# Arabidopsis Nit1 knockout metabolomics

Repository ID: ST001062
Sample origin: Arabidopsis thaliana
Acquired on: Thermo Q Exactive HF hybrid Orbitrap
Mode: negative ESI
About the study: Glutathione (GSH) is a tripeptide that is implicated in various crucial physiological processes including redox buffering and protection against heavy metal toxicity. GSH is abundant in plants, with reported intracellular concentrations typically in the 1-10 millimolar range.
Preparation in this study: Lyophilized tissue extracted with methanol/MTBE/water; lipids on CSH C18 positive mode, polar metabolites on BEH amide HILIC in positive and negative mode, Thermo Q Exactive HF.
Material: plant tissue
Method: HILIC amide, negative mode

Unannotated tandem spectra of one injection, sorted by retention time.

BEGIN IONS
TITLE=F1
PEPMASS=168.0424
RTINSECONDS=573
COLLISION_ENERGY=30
168.042 8
78.958 100
END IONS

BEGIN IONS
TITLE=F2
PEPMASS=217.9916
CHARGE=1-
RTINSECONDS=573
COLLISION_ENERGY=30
133.013 100
115.003 22
71.013 4
END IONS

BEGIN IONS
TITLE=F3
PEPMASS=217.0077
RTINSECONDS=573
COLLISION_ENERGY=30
132.029 100
115.003 4
88.039 10
85.029 4
61.987 6
END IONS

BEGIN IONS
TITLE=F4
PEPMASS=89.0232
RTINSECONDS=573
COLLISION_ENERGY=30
89.023 100
END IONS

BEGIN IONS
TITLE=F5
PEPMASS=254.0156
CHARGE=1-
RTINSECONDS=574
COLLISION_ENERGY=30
61.987 100
END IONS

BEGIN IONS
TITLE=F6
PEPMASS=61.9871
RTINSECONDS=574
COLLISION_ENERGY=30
61.987 100
END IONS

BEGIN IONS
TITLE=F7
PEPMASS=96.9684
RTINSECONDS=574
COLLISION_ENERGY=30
96.969 14
78.958 100
END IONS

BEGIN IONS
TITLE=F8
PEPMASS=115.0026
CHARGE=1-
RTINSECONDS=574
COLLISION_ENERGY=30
115.003 15
100.660 3
71.013 100
69.657 4
END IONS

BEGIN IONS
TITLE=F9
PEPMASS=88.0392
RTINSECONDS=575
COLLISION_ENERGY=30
88.039 100
71.646 8
68.728 9
61.758 10
59.184 9
55.330 8
END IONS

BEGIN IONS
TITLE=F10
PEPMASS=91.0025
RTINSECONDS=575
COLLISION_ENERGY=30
73.990 100
56.694 94
END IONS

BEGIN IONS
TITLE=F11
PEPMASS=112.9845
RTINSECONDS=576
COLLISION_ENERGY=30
109.595 87
88.382 100
82.196 90
73.222 86
72.770 88
68.995 90
END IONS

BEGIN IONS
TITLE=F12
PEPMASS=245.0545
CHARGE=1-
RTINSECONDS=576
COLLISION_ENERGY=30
217.548 5
61.987 100
END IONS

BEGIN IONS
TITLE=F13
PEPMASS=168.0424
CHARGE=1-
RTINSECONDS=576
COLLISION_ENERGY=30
168.042 8
78.958 100
END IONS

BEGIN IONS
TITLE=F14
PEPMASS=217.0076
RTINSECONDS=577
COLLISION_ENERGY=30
188.894 7
170.886 8
132.029 100
124.890 6
115.003 3
88.039 11
61.987 12
END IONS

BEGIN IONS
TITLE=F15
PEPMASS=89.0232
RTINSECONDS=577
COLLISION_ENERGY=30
89.023 100
80.590 12
65.924 12
54.440 12
50.701 11
END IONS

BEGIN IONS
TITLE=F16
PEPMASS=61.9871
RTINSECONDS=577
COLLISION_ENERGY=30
61.987 100
END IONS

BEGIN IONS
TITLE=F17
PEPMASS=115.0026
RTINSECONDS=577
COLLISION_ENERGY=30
115.003 8
103.624 3
71.013 100
52.397 3
END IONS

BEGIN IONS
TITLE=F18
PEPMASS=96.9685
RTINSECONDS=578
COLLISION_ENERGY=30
96.968 16
78.958 100
END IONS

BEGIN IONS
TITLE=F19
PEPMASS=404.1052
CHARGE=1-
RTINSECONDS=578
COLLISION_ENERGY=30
61.987 100
END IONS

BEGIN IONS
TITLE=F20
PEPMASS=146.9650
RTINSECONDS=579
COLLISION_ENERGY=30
87.008 10
85.028 4
61.987 100
END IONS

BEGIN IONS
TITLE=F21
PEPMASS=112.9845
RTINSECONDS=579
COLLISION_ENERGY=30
84.135 76
73.990 89
68.994 100
65.919 76
END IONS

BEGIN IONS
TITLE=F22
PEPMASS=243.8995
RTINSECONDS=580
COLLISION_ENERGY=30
243.899 38
197.906 38
61.987 100
END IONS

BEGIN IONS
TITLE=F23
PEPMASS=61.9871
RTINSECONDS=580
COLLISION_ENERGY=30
61.987 100
END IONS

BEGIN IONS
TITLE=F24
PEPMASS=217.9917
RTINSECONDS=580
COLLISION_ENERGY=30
133.013 100
115.003 19
71.013 3
END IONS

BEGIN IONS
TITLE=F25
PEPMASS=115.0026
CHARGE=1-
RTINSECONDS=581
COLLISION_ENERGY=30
115.003 7
73.923 4
71.013 100
60.087 4
56.928 4
END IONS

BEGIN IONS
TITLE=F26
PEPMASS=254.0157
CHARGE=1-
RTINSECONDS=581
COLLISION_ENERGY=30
219.065 4
61.987 100
END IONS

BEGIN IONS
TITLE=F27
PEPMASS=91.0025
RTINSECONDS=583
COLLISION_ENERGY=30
78.843 83
72.732 94
69.726 81
67.158 81
60.869 100
END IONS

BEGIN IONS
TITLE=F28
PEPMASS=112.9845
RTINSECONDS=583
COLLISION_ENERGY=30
105.733 66
99.658 65
90.299 81
88.723 60
86.747 82
74.269 63
68.994 100
63.067 64
62.423 77
58.486 67
52.398 58
END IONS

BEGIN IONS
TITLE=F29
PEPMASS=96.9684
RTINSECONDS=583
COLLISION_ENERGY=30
96.968 16
78.958 100
END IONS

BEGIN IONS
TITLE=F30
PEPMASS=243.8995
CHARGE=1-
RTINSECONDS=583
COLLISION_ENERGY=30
243.899 47
197.906 40
61.987 100
END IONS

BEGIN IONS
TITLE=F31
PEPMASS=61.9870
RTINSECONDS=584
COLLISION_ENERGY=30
61.987 100
END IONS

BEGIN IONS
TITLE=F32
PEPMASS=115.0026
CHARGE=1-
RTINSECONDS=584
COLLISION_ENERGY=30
115.002 8
113.003 4
109.022 4
71.013 100
62.044 4
END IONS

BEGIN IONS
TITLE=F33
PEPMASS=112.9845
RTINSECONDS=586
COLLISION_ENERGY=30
87.809 93
86.319 93
66.793 100
END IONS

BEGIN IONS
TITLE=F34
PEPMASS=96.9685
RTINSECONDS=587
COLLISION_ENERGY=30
96.968 13
79.956 3
78.958 100
END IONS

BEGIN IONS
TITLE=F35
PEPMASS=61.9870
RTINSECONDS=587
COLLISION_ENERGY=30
61.987 100
END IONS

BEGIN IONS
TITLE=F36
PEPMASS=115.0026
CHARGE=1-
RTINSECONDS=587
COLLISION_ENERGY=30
115.002 5
111.974 3
80.973 3
71.013 100
END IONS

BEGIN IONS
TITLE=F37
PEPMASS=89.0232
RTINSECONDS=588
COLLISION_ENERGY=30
89.023 100
84.812 19
75.165 16
56.971 17
56.479 18
END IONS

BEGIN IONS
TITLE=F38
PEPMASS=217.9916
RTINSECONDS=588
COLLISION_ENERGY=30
171.885 6
133.013 100
115.003 19
71.012 4
END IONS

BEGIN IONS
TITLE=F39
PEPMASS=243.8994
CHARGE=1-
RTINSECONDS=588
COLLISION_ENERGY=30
243.901 53
197.906 47
175.968 26
61.987 100
END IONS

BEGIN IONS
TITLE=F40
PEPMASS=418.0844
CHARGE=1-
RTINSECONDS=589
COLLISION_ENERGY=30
311.058 83
310.048 4
263.037 5
220.033 5
188.972 10
61.987 100
END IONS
